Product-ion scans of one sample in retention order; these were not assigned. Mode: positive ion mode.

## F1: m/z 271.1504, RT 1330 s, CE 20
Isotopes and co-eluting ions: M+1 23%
mz_values = [43.0607, 45.0347, 57.0701, 112.9658, 133.9044, 149.9186, 212.8771]
intensity_values = [5766, 9999, 6235, 5292, 3059, 3530, 2824]

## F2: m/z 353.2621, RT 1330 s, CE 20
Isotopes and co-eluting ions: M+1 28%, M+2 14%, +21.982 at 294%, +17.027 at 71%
mz_values = [43.0547, 45.0338, 54.0417, 57.0695, 61.0392, 73.0316, 93.8741, 225.7962, 225.9597, 277.8942]
intensity_values = [6581, 7973, 5947, 9999, 8354, 5825, 1139, 4936, 1139, 3923]

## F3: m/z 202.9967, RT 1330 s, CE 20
mz_values = [56.9411, 61.0418, 121.3669, 151.8701, 158.9724, 182.0547]
intensity_values = [7973, 9999, 1139, 1139, 2785, 1139]

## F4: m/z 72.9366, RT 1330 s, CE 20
mz_values = [46.7851, 47.2118, 52.8733, 55.9345, 72.9370]
intensity_values = [1476, 1476, 1476, 7870, 9999]

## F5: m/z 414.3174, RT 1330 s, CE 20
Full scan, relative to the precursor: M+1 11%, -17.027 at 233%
mz_values = [45.0322, 144.8561, 209.1145, 235.9408, 266.8447, 271.1479, 279.9622, 281.1181, 283.9069, 315.8307, 331.1771, 354.8689, 380.8806, 389.2108, 397.2895]
intensity_values = [5205, 918, 3366, 3366, 3164, 9999, 2245, 4794, 1428, 918, 2856, 918, 4082, 918, 5102]

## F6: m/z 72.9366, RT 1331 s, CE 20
mz_values = [45.0343, 54.3393, 55.9341, 57.9352, 72.9363]
intensity_values = [2037, 238, 9999, 1693, 3942]

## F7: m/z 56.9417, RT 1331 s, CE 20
mz_values = [55.9338, 56.9713, 57.9368, 59.4585, 64.3912, 65.9851, 101.7029, 113.4187, 167.3051, 213.9837, 246.6757, 362.7315, 401.2843, 446.3843]
intensity_values = [9999, 1932, 2463, 435, 483, 435, 435, 435, 435, 435, 435, 435, 435, 435]

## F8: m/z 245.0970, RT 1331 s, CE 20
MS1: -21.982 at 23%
mz_values = [57.0691, 113.9788, 198.9870]
intensity_values = [9999, 4399, 7997]

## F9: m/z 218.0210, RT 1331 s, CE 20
mz_values = [47.3090, 55.9334, 55.9476, 56.9417, 56.9528, 70.9576, 72.9371, 89.7152, 92.2095, 113.1678, 113.7705, 114.9825, 118.9401, 136.1824, 136.9504, 148.9827, 149.1513, 162.0552, 176.9792, 178.9716, 204.8364]
intensity_values = [553, 4521, 2612, 9999, 2863, 4272, 1457, 452, 452, 452, 452, 4221, 2462, 452, 754, 2110, 452, 2160, 2563, 1457, 452]

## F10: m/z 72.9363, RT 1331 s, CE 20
mz_values = [55.9345, 72.9361]
intensity_values = [9999, 9159]

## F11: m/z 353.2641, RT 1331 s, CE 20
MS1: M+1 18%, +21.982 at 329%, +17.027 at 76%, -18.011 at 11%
mz_values = [41.0389, 45.0354, 57.0701, 58.9759, 61.0386, 64.0512, 73.0286, 77.0364, 85.1017, 90.9730, 121.0655, 177.1220, 180.1638, 239.2163, 240.7819, 282.9185, 290.8547, 301.3039, 315.3505, 325.1553]
intensity_values = [4865, 6215, 9999, 1216, 4594, 1216, 4729, 7568, 4729, 1216, 5000, 1216, 1216, 6078, 2973, 5268, 3918, 1216, 1216, 1216]

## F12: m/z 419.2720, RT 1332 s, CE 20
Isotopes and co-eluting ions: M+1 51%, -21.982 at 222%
mz_values = [61.0385, 149.0184, 207.8439, 226.8489, 249.8253, 264.8536, 265.8814, 309.3098, 309.9867, 314.8347, 351.6755, 357.9163, 397.2080, 416.1545, 419.2715]
intensity_values = [3120, 3852, 4404, 826, 3210, 3762, 1284, 4770, 826, 3210, 826, 5229, 826, 826, 9999]

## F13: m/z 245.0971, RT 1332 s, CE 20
mz_values = [43.0550, 58.0644, 71.0850, 163.9714, 166.9836]
intensity_values = [9999, 4526, 3962, 4433, 3962]

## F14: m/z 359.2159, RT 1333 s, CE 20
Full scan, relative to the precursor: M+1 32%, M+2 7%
mz_values = [81.8990, 90.1176, 150.8802, 220.1804, 245.9583, 288.9088, 330.0887, 341.2971, 359.2138]
intensity_values = [1551, 1551, 7240, 1551, 8446, 9652, 5346, 3447, 9999]

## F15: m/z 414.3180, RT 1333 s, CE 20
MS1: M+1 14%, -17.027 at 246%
mz_values = [45.0321, 149.0955, 165.0917, 167.0932, 186.9891, 188.9064, 227.1305, 247.2023, 271.1494, 339.9707, 369.1470]
intensity_values = [9999, 3535, 7372, 4343, 2524, 909, 2929, 3132, 2221, 2727, 3435]

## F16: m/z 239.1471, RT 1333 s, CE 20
mz_values = [44.0197, 45.0330, 46.0816, 65.6077, 73.0275, 73.9489, 87.8670, 98.7823, 102.0487, 107.9920, 154.2345, 162.5697, 163.9752, 199.1182]
intensity_values = [504, 9999, 653, 267, 1483, 267, 267, 267, 267, 1424, 267, 267, 1276, 267]

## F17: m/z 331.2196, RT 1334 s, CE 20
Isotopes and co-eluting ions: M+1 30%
mz_values = [41.0381, 55.9334, 59.0517, 71.9297, 83.0210, 115.9533, 129.9798, 130.9732, 132.9004, 148.9862, 149.9043, 150.9095, 151.9130, 174.0294, 191.1057, 194.9373, 209.9586, 239.2335, 241.9528, 243.9339, 288.0278, 331.2192]
intensity_values = [2583, 3774, 3974, 2318, 4172, 3310, 2517, 3576, 2185, 3376, 2846, 2583, 2583, 3047, 4040, 2715, 3642, 2119, 4965, 3376, 2053, 9999]

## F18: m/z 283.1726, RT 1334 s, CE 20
mz_values = [43.0187, 43.0538, 45.0327, 46.0290, 46.0654, 57.0689, 57.9326, 67.0541, 73.0291, 74.9413, 81.8763, 97.0634, 104.1521, 113.0557, 115.9572, 131.6446, 162.1365, 162.9949, 178.9859, 184.9696, 187.3047, 241.8795]
intensity_values = [2420, 1745, 9999, 1983, 357, 3928, 1150, 1150, 2380, 873, 357, 1428, 357, 1230, 1507, 357, 1190, 2024, 1111, 1786, 357, 674]

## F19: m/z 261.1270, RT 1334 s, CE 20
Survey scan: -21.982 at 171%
mz_values = [44.0483, 56.9427, 67.9335, 72.9361, 102.9577, 253.2056, 261.1288]
intensity_values = [6493, 3195, 5873, 5156, 3195, 928, 9999]

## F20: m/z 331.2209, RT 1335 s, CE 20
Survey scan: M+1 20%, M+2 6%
mz_values = [41.0401, 53.0022, 55.9333, 71.0860, 87.9703, 90.9449, 133.8992, 145.9664, 159.9332, 163.9733, 168.9253, 170.8673, 214.9071, 223.9439, 238.0141, 241.9496, 248.8974, 256.9715, 261.0181, 284.2580, 301.1724, 331.2194]
intensity_values = [4897, 4897, 7143, 3469, 4897, 2654, 3774, 3061, 4694, 4694, 4387, 3469, 3571, 2856, 3571, 4592, 1837, 3366, 3164, 6225, 3877, 9999]

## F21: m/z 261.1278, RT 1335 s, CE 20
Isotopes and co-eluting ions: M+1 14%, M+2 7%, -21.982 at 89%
mz_values = [57.0317, 97.9682, 130.9795, 199.2291, 215.8264, 219.0001, 261.1269]
intensity_values = [6459, 7709, 8959, 1875, 9999, 8334, 8539]

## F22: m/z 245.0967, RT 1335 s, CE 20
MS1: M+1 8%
mz_values = [43.0528, 71.0837, 136.1824, 166.9431, 218.8159]
intensity_values = [9999, 9344, 1956, 6739, 1956]

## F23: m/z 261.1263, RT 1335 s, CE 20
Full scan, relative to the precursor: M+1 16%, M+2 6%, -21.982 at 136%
mz_values = [49.0314, 56.9416, 57.9426, 69.0143, 100.9306, 102.9444, 110.0961, 128.9012, 148.9860, 170.9685, 172.0053, 247.2289, 261.1280]
intensity_values = [643, 3928, 1571, 643, 2071, 2644, 2500, 2715, 4143, 3501, 643, 643, 9999]

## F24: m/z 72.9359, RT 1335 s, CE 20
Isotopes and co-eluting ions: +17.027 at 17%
mz_values = [46.7679, 46.8733, 53.4210, 55.9341]
intensity_values = [1000, 900, 900, 9999]

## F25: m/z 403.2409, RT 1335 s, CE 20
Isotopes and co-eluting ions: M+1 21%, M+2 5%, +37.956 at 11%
mz_values = [55.9345, 209.8610, 234.0285, 285.8760, 308.9416, 331.9871, 403.2358]
intensity_values = [9999, 4199, 7201, 7201, 1800, 1800, 5600]

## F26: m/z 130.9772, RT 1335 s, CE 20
mz_values = [43.0877, 72.7964, 72.9361, 87.2934, 104.3062]
intensity_values = [2307, 2307, 9999, 2307, 2307]

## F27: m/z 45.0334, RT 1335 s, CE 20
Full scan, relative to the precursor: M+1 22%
mz_values = [44.9922]
intensity_values = [9999]

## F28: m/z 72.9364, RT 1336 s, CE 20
mz_values = [48.3023, 55.9338, 55.9455, 56.0614]
intensity_values = [769, 9999, 3930, 1709]

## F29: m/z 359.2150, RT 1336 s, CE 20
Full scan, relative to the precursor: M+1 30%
mz_values = [45.0336, 55.9368, 61.0380, 67.9218, 106.0065, 115.9652, 128.9607, 167.9378, 227.9462, 286.2887, 303.6876, 312.9876, 359.2177]
intensity_values = [5087, 3684, 8769, 1578, 1578, 6489, 6664, 5263, 4736, 1578, 1578, 5790, 9999]

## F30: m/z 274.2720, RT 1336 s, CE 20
mz_values = [44.0485, 53.9368, 56.9642, 59.0025, 68.9617, 72.9357, 102.0918, 126.0906, 132.9677, 158.9727, 174.9847, 206.7845, 255.2449, 256.2598, 274.2696]
intensity_values = [2788, 3332, 2303, 545, 2910, 1817, 1817, 545, 2242, 1878, 1878, 545, 2788, 1152, 9999]

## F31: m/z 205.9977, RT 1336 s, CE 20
mz_values = [57.3910, 82.3349, 83.0810, 112.4100, 153.9497, 156.0474]
intensity_values = [2250, 2250, 2250, 2250, 2250, 9999]

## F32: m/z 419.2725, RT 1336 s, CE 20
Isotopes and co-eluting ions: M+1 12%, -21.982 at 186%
mz_values = [64.9803, 69.8919, 80.1138, 125.0163, 215.9492, 241.8268, 259.7677, 270.8393, 276.3036, 419.2701]
intensity_values = [638, 638, 709, 638, 2766, 638, 638, 638, 638, 9999]

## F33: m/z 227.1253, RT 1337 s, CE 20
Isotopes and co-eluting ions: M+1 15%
mz_values = [61.0409, 130.0929, 149.0323]
intensity_values = [9999, 1915, 1915]

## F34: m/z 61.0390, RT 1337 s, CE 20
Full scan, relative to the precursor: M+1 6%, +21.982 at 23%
mz_values = [43.3192, 44.9783, 55.0833, 58.2228]
intensity_values = [1551, 9999, 1551, 1551]

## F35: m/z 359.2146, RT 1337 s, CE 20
mz_values = [45.9290, 53.0401, 165.9006, 192.8828, 341.3156, 351.3985, 359.2191]
intensity_values = [2046, 9999, 8183, 7270, 8861, 2046, 9999]

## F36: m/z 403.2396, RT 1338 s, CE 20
mz_values = [73.0315, 92.9732, 115.0735, 250.9473, 258.9703, 302.7791, 309.8705, 387.8724, 390.0298, 403.2394]
intensity_values = [4570, 1285, 6142, 9999, 1285, 5141, 1285, 1285, 1285, 4284]

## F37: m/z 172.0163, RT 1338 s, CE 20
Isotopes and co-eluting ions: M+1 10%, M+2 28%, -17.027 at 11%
mz_values = [48.3219, 63.4062, 72.3907, 73.0284, 97.6483, 140.3815, 143.8119, 169.7863]
intensity_values = [1999, 1999, 1999, 9999, 1999, 1999, 1999, 1999]

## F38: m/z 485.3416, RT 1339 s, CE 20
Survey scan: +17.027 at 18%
mz_values = [45.0320, 57.0686, 73.0897, 121.0643, 173.0950, 247.2005, 290.7256, 342.8821, 345.6942, 348.3586, 359.1987, 376.7993, 449.0415, 466.0999]
intensity_values = [5932, 9999, 2033, 5761, 8305, 3388, 1526, 9828, 1526, 1526, 6269, 3051, 1526, 1526]

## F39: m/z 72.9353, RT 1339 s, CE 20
mz_values = [55.9336, 55.9403, 56.9338, 64.6159]
intensity_values = [9999, 5136, 6352, 1216]

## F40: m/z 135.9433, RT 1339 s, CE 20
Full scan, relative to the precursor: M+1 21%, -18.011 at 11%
mz_values = [53.4623, 55.9337, 68.8811]
intensity_values = [1765, 9999, 1765]

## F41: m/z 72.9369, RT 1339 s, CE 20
mz_values = [43.0206, 55.9339]
intensity_values = [7631, 9999]

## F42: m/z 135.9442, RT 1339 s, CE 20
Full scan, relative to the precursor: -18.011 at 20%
mz_values = [52.9487, 88.5475, 89.9356, 106.2802]
intensity_values = [3462, 3462, 9999, 3462]

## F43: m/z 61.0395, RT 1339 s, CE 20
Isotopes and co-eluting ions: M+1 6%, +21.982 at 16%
mz_values = [52.4831]
intensity_values = [9999]

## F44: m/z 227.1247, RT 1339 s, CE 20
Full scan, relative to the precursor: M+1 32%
mz_values = [45.0344, 55.9332, 66.0285, 69.9918, 154.9058, 208.1020]
intensity_values = [9999, 3452, 1071, 1071, 1786, 1071]

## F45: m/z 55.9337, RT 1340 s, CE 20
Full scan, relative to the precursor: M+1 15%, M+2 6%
mz_values = [43.5595, 55.9349]
intensity_values = [2571, 9999]

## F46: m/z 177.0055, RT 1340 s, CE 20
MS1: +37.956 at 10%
mz_values = [41.1720, 55.9358, 111.5335, 122.7840]
intensity_values = [2093, 9999, 2093, 2093]

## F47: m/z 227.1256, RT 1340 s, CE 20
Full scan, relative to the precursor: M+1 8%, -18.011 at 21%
mz_values = [44.0035, 45.4425, 79.2524, 100.0312, 104.1136, 112.4900]
intensity_values = [9999, 9999, 9999, 9999, 9999, 9999]

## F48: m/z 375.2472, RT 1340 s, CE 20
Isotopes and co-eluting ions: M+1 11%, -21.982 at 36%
mz_values = [40.9615, 57.0701, 207.0558, 216.8707, 226.7732, 357.0781, 363.8579, 371.6643, 375.2465]
intensity_values = [1401, 1308, 1869, 701, 420, 420, 420, 420, 9999]

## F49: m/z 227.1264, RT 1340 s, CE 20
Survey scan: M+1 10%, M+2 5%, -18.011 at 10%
mz_values = [53.0392, 56.4424, 90.6375, 97.5490, 162.5898, 165.9493, 180.8879, 216.4416]
intensity_values = [9999, 1698, 1698, 1698, 1698, 6791, 7548, 1698]

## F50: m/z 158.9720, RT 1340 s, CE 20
mz_values = [55.9336, 55.9427, 56.9430, 57.9425, 70.9573, 71.9525, 72.9492, 72.9988]
intensity_values = [7499, 2942, 9999, 4265, 5439, 5585, 3381, 3088]

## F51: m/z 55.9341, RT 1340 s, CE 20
mz_values = [55.6693, 55.9352]
intensity_values = [1153, 9999]

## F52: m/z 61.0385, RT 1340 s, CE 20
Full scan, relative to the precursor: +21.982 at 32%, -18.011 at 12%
mz_values = [51.7355]
intensity_values = [9999]

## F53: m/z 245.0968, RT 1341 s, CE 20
mz_values = [40.2634, 51.9382, 55.9338, 97.0138, 101.6649, 107.3621, 127.2191, 181.0428, 228.2288]
intensity_values = [1999, 6219, 8441, 9999, 1999, 1999, 1999, 7110, 7996]

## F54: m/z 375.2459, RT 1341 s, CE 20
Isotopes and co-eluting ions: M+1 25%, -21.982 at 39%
mz_values = [164.0037, 170.1346, 213.9030, 236.0086, 311.7908, 375.2461]
intensity_values = [692, 692, 2230, 2614, 2230, 9999]

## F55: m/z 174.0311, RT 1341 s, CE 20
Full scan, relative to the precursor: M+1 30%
mz_values = [84.4678, 121.6147, 147.4249]
intensity_values = [9999, 9999, 9999]

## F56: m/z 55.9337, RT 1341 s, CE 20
mz_values = [44.0818, 45.0302, 52.3989, 54.3718, 55.9334]
intensity_values = [566, 566, 566, 566, 9999]

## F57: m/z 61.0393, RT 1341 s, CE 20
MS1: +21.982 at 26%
mz_values = [53.0998]
intensity_values = [9999]

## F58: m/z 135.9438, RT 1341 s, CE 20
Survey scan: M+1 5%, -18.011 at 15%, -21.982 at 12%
mz_values = [43.6197, 44.0359, 55.9344, 58.2204, 59.4573, 91.1860]
intensity_values = [1957, 1957, 9999, 1957, 2174, 1957]

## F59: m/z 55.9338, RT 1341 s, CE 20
mz_values = [55.9341, 55.9453]
intensity_values = [9999, 1551]

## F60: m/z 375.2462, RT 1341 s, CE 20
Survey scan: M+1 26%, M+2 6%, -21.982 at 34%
mz_values = [57.0701, 181.8417, 212.9452, 314.8541, 375.2473]
intensity_values = [2452, 896, 1698, 1981, 9999]

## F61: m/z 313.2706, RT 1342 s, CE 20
mz_values = [45.0325, 73.0298, 73.0623, 183.9062, 204.9311, 209.8483, 239.0971, 291.0795]
intensity_values = [7646, 9999, 6762, 9853, 5000, 1617, 1323, 1323]

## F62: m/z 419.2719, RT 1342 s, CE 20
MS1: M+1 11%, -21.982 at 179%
mz_values = [116.9645, 212.8680, 214.0293, 250.7753, 251.1308, 263.0812, 270.1024, 292.8090, 315.7023, 341.3094, 396.1249, 419.2701]
intensity_values = [6904, 9999, 6191, 4284, 8095, 9521, 9286, 2142, 2142, 7382, 2142, 6430]

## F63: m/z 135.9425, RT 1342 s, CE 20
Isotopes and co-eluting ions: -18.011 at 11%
mz_values = [46.3154, 48.8214, 76.8530, 88.0081, 108.7836]
intensity_values = [2250, 2250, 2250, 9999, 2250]

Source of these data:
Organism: Homo sapiens
Mass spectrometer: Bruker TIMS tof MS
Run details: extract: FASP residue (concentrate); material: urine; chromatography: Reversed phase; Bruker Intensity Solo 1.8 C18-2 (2.1 × 100 mm 1.8 μm 90 Å)
Data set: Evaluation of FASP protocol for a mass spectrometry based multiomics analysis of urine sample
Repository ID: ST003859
